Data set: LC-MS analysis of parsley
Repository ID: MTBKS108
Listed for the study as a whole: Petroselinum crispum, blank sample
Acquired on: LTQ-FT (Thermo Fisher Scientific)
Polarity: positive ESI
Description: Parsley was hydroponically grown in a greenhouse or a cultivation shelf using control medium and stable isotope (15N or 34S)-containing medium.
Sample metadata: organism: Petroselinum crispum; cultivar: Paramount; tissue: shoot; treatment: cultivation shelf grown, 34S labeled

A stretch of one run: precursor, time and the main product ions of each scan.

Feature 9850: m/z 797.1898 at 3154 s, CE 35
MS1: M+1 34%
-----
519.1727 = 1.000
271.0773 = 0.555
433.1021 = 0.070
549.2801 = 0.058
651.1499 = 0.042
261.0825 = 0.042
475.1362 = 0.028
711.2835 = 0.026
403.1464 = 0.021
-----

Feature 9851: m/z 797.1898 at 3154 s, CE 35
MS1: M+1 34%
-----
519.1512 = 1.000
271.0885 = 0.490
433.1291 = 0.065
520.2088 = 0.062
549.1708 = 0.057
651.2192 = 0.040
261.0947 = 0.034
475.1833 = 0.027
711.1642 = 0.023
272.1768 = 0.021
-----

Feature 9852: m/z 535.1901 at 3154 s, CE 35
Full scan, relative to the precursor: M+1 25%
-----
405.2299 = 1.000
517.2359 = 0.555
263.0903 = 0.234
287.0833 = 0.069
491.1834 = 0.065
326.1479 = 0.061
525.5520 = 0.028
520.1436 = 0.024
373.1575 = 0.021
-----

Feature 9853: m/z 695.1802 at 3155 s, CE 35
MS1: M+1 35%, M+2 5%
-----
315.1297 = 1.000
563.1299 = 0.520
447.2155 = 0.074
475.2628 = 0.060
299.0812 = 0.059
609.2758 = 0.037
662.3264 = 0.034
676.3734 = 0.034
433.2012 = 0.031
477.0980 = 0.028
300.1481 = 0.023
271.1416 = 0.020
-----

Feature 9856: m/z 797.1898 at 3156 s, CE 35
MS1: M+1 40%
-----
519.1455 = 1.000
271.1324 = 0.548
433.2097 = 0.060
549.3137 = 0.042
651.1886 = 0.034
475.2053 = 0.030
261.1074 = 0.030
711.1749 = 0.024
501.1612 = 0.022
527.2692 = 0.022
-----

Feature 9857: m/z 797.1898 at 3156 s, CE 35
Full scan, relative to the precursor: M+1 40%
-----
519.1675 = 1.000
271.1248 = 0.494
520.1803 = 0.066
433.0389 = 0.060
549.1860 = 0.057
651.2038 = 0.042
261.1373 = 0.035
475.1348 = 0.026
272.1128 = 0.023
711.1943 = 0.022
-----

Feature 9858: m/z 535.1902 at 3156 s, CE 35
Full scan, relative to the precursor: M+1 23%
-----
405.1034 = 1.000
517.1934 = 0.588
263.2304 = 0.278
491.3325 = 0.116
287.1992 = 0.107
516.4494 = 0.065
525.9033 = 0.059
499.2416 = 0.057
325.8649 = 0.054
449.0551 = 0.049
489.2227 = 0.048
520.7966 = 0.041
518.3903 = 0.032
284.0771 = 0.031
473.3351 = 0.030
316.9706 = 0.026
470.9547 = 0.026
305.2052 = 0.024
505.4898 = 0.024
452.9753 = 0.023
464.4357 = 0.023
383.7568 = 0.022
485.1635 = 0.021
-----

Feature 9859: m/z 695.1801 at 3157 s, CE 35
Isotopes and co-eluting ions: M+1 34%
-----
315.1420 = 1.000
563.2502 = 0.552
475.1750 = 0.103
299.1174 = 0.089
447.3007 = 0.065
676.2971 = 0.065
609.1396 = 0.049
433.1836 = 0.047
662.0546 = 0.044
519.2338 = 0.044
477.1038 = 0.027
300.1013 = 0.020
-----

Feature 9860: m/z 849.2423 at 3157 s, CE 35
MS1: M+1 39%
-----
519.1516 = 1.000
271.1310 = 0.490
831.3349 = 0.381
787.3415 = 0.161
583.1968 = 0.063
433.1261 = 0.057
565.3276 = 0.055
813.2692 = 0.054
830.5550 = 0.052
601.2593 = 0.034
475.2540 = 0.024
817.4322 = 0.021
-----

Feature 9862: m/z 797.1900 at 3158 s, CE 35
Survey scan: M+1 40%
-----
519.2489 = 1.000
271.0854 = 0.599
651.2684 = 0.067
549.1808 = 0.063
433.1233 = 0.056
261.0730 = 0.042
711.1067 = 0.027
475.2469 = 0.025
-----

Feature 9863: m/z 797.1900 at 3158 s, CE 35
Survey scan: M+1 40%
-----
519.1934 = 1.000
271.0636 = 0.525
520.1865 = 0.141
549.2234 = 0.068
272.1559 = 0.062
433.0919 = 0.059
651.2147 = 0.045
261.1264 = 0.041
711.1502 = 0.027
475.1334 = 0.025
501.1723 = 0.020
-----

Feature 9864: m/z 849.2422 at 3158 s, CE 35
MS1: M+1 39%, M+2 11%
-----
519.2592 = 1.000
271.1284 = 0.540
831.2208 = 0.450
787.2601 = 0.182
433.1332 = 0.065
583.2321 = 0.063
565.1616 = 0.054
813.3266 = 0.043
601.3527 = 0.022
-----

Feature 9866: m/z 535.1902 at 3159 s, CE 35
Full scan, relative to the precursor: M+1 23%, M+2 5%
-----
405.2345 = 1.000
517.3401 = 0.471
263.1390 = 0.198
516.4232 = 0.130
286.9353 = 0.128
326.2117 = 0.107
491.2980 = 0.067
525.8417 = 0.050
488.9209 = 0.048
519.3945 = 0.048
449.1820 = 0.036
435.2126 = 0.035
495.6637 = 0.035
499.0536 = 0.033
518.5199 = 0.028
413.0971 = 0.022
394.4686 = 0.022
507.3812 = 0.021
399.2718 = 0.021
358.3057 = 0.020
-----

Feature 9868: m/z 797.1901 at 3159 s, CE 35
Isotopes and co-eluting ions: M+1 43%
-----
519.2557 = 1.000
271.1682 = 0.551
433.0721 = 0.066
549.1987 = 0.062
651.2266 = 0.051
261.0599 = 0.043
711.1236 = 0.029
475.1736 = 0.024
-----

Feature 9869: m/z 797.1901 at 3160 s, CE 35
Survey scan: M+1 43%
-----
519.1739 = 1.000
271.0774 = 0.507
520.2283 = 0.094
549.2040 = 0.064
433.1721 = 0.058
261.1082 = 0.035
651.1443 = 0.035
272.1177 = 0.027
475.2020 = 0.022
779.1448 = 0.022
-----

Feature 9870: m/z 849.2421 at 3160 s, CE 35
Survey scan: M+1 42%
-----
519.1511 = 1.000
271.0909 = 0.477
831.3665 = 0.434
787.2372 = 0.145
583.2889 = 0.090
565.1686 = 0.083
433.1016 = 0.061
830.6760 = 0.047
813.2415 = 0.039
601.3429 = 0.032
-----

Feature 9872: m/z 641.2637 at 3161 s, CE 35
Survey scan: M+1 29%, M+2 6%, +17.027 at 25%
-----
303.1374 = 1.000
623.4007 = 0.523
339.1846 = 0.508
345.0026 = 0.361
609.2712 = 0.300
622.3179 = 0.214
508.2395 = 0.190
465.5276 = 0.180
304.3455 = 0.140
515.4968 = 0.137
509.3566 = 0.108
616.2906 = 0.108
613.4783 = 0.104
375.0439 = 0.097
611.3952 = 0.090
605.2640 = 0.089
411.3601 = 0.086
596.6890 = 0.085
595.1408 = 0.085
432.9854 = 0.079
553.9980 = 0.078
597.5375 = 0.072
488.5854 = 0.072
507.0228 = 0.071
487.0970 = 0.070
429.2549 = 0.069
427.9302 = 0.063
565.7786 = 0.061
-----

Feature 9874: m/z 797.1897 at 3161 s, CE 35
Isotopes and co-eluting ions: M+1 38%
-----
519.1060 = 1.000
271.0746 = 0.621
433.0773 = 0.074
549.2828 = 0.065
651.1934 = 0.055
475.2222 = 0.031
711.1917 = 0.029
261.0356 = 0.027
779.1465 = 0.024
-----

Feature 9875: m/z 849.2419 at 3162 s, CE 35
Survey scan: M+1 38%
-----
519.2098 = 1.000
271.1639 = 0.507
831.1848 = 0.458
787.2402 = 0.151
565.2812 = 0.074
583.3217 = 0.061
813.3603 = 0.045
433.1793 = 0.044
601.4650 = 0.032
475.0909 = 0.025
600.6393 = 0.021
539.3032 = 0.020
-----

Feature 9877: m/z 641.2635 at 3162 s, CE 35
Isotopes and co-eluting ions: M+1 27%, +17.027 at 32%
-----
623.4122 = 1.000
303.1345 = 0.922
622.6108 = 0.737
339.0547 = 0.560
609.3466 = 0.498
302.2543 = 0.455
465.3223 = 0.384
508.3314 = 0.362
345.0887 = 0.357
507.2304 = 0.257
595.4520 = 0.234
579.2355 = 0.230
597.4398 = 0.224
605.3600 = 0.161
479.2112 = 0.149
615.2999 = 0.142
509.2756 = 0.132
612.2593 = 0.118
474.3085 = 0.115
493.1326 = 0.114
475.1266 = 0.112
315.3598 = 0.108
435.1736 = 0.107
566.4189 = 0.105
555.4822 = 0.104
321.0417 = 0.104
304.2442 = 0.096
417.0457 = 0.093
-----

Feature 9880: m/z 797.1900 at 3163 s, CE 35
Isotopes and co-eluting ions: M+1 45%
-----
519.1528 = 1.000
271.0577 = 0.567
549.2950 = 0.067
433.1704 = 0.063
261.1701 = 0.044
651.1887 = 0.043
711.1878 = 0.033
475.2020 = 0.025
-----

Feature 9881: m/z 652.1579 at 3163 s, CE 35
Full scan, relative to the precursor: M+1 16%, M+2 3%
-----
271.0934 = 1.000
519.1347 = 0.592
520.1548 = 0.136
272.1493 = 0.132
565.0908 = 0.061
433.1052 = 0.042
475.1567 = 0.026
403.2451 = 0.024
-----

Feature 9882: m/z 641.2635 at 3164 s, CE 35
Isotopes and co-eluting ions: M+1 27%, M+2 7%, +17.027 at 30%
-----
623.2483 = 1.000
303.1498 = 0.699
622.3299 = 0.558
301.2632 = 0.490
508.2889 = 0.487
597.4866 = 0.424
302.3745 = 0.420
345.1136 = 0.414
609.3795 = 0.377
465.3964 = 0.260
507.1786 = 0.256
509.3203 = 0.237
506.1448 = 0.198
624.2690 = 0.186
443.2354 = 0.172
445.2827 = 0.169
612.4322 = 0.169
596.6242 = 0.147
566.3252 = 0.147
608.0135 = 0.144
605.6512 = 0.130
456.4470 = 0.129
531.5898 = 0.126
595.1691 = 0.117
462.1584 = 0.115
419.2616 = 0.114
619.0711 = 0.112
524.3934 = 0.102
-----

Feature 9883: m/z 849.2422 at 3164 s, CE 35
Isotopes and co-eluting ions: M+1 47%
-----
519.2211 = 1.000
271.0727 = 0.572
831.2716 = 0.360
787.2458 = 0.111
433.2145 = 0.080
830.5982 = 0.063
601.3528 = 0.056
565.3203 = 0.054
583.1749 = 0.052
813.1289 = 0.038
475.3360 = 0.024
-----

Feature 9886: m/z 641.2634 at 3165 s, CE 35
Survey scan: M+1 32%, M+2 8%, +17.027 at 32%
-----
623.3060 = 1.000
303.1368 = 0.817
622.4504 = 0.639
465.3028 = 0.599
507.1266 = 0.542
339.1714 = 0.506
597.4808 = 0.419
508.3682 = 0.379
609.0374 = 0.378
302.3397 = 0.334
624.5356 = 0.275
345.1895 = 0.250
301.1099 = 0.247
596.7092 = 0.247
587.3050 = 0.247
603.3256 = 0.228
578.4929 = 0.200
591.5698 = 0.173
610.0195 = 0.147
446.5351 = 0.146
509.3918 = 0.143
632.2465 = 0.141
333.2092 = 0.139
615.4893 = 0.138
463.0920 = 0.135
357.4012 = 0.132
479.3042 = 0.123
577.1107 = 0.123
-----

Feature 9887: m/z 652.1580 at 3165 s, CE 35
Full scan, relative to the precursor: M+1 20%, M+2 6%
-----
271.1013 = 1.000
519.1470 = 0.593
520.2180 = 0.140
272.1829 = 0.130
565.1071 = 0.063
433.0804 = 0.041
475.2096 = 0.027
403.2577 = 0.027
-----

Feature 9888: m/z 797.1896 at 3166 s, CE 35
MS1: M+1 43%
-----
519.1710 = 1.000
271.0727 = 0.501
549.2496 = 0.099
433.1052 = 0.062
651.3112 = 0.044
261.1178 = 0.033
711.0148 = 0.028
-----

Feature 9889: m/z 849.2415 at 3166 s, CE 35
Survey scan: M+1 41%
-----
519.1589 = 1.000
271.1250 = 0.515
831.4004 = 0.308
787.2829 = 0.118
433.1674 = 0.081
830.7802 = 0.073
565.2728 = 0.066
583.1956 = 0.057
601.4876 = 0.045
813.1957 = 0.037
561.2612 = 0.024
-----

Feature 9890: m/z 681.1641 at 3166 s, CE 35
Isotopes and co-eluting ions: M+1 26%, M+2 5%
-----
301.1820 = 1.000
549.1619 = 0.540
286.1179 = 0.090
595.2535 = 0.083
505.2268 = 0.043
463.1520 = 0.042
419.1234 = 0.036
433.1559 = 0.024
648.4515 = 0.021
-----

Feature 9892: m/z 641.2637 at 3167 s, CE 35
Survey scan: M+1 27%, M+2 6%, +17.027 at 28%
-----
623.3936 = 1.000
303.1439 = 0.517
622.2571 = 0.487
465.3641 = 0.365
508.3480 = 0.323
605.3777 = 0.312
302.2721 = 0.288
597.5210 = 0.288
631.7576 = 0.279
464.0399 = 0.277
301.1429 = 0.271
619.2656 = 0.208
581.1603 = 0.187
555.2186 = 0.171
541.2099 = 0.165
507.1459 = 0.162
543.9434 = 0.153
616.9186 = 0.147
411.3137 = 0.146
487.9993 = 0.145
463.3536 = 0.139
416.0701 = 0.136
580.2116 = 0.134
345.1371 = 0.131
456.1165 = 0.130
511.4459 = 0.122
590.1637 = 0.113
594.5142 = 0.112
-----
